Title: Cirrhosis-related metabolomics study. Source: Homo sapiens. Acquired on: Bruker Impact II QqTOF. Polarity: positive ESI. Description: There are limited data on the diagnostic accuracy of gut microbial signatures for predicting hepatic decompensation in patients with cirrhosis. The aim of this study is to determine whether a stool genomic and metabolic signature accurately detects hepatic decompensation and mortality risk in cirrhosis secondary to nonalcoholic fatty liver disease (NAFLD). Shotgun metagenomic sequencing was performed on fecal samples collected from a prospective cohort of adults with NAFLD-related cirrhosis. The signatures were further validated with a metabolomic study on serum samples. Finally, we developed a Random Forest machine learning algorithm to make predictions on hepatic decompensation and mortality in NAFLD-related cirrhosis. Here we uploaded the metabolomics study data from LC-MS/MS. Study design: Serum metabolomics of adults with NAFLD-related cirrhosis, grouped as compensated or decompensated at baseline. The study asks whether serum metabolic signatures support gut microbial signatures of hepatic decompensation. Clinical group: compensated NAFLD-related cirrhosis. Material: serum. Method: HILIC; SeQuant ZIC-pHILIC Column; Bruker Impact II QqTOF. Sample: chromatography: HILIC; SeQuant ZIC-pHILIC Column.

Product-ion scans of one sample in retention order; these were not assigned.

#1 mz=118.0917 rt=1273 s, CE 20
ABUNDANT: 118.0904

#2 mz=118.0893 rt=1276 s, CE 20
ABUNDANT: 118.0905

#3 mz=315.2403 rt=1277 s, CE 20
ABUNDANT: 315.2378

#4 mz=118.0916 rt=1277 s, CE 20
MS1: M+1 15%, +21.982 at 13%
ABUNDANT: 118.0905

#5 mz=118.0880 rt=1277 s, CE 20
ABUNDANT: 118.0911

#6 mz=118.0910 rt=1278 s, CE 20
ABUNDANT: 118.0915

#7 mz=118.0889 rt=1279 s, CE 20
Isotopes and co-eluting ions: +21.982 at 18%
ABUNDANT: 118.0901

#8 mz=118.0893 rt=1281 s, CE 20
ABUNDANT: 118.0913

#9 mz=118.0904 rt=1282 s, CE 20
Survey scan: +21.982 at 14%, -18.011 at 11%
ABUNDANT: 118.0915

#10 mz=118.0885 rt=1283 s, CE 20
ABUNDANT: 118.0906

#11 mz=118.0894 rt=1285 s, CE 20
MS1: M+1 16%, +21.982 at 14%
ABUNDANT: 118.0912

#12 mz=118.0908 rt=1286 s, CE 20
ABUNDANT: 118.0903

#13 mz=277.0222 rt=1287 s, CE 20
ABUNDANT: 98.9796
LESS ABUNDANT: 116.9900, 175.0334

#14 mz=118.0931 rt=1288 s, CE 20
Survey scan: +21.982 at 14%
ABUNDANT: 118.0906

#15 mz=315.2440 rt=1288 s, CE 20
ABUNDANT: 315.2361

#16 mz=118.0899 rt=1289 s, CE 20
ABUNDANT: 118.0896

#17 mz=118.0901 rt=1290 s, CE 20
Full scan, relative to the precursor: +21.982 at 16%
ABUNDANT: 118.0907

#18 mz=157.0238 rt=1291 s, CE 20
ABUNDANT: 98.9784

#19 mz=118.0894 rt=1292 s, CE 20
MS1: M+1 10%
ABUNDANT: 118.0906

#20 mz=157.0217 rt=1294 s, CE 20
ABUNDANT: 98.9794

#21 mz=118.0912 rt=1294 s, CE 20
ABUNDANT: 118.0902

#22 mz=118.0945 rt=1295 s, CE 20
ABUNDANT: 118.0907

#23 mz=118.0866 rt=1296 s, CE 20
ABUNDANT: 118.0905

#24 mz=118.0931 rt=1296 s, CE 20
ABUNDANT: 118.0913

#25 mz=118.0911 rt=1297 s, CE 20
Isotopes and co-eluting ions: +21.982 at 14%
ABUNDANT: 118.0906

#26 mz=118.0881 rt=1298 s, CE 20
ABUNDANT: 118.0910

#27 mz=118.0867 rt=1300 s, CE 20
ABUNDANT: 118.0912

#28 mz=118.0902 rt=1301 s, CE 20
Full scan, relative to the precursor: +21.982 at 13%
ABUNDANT: 118.0909

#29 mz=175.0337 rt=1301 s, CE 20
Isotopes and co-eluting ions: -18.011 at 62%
ABUNDANT: 118.0910

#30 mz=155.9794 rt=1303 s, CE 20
ABUNDANT: 98.9797
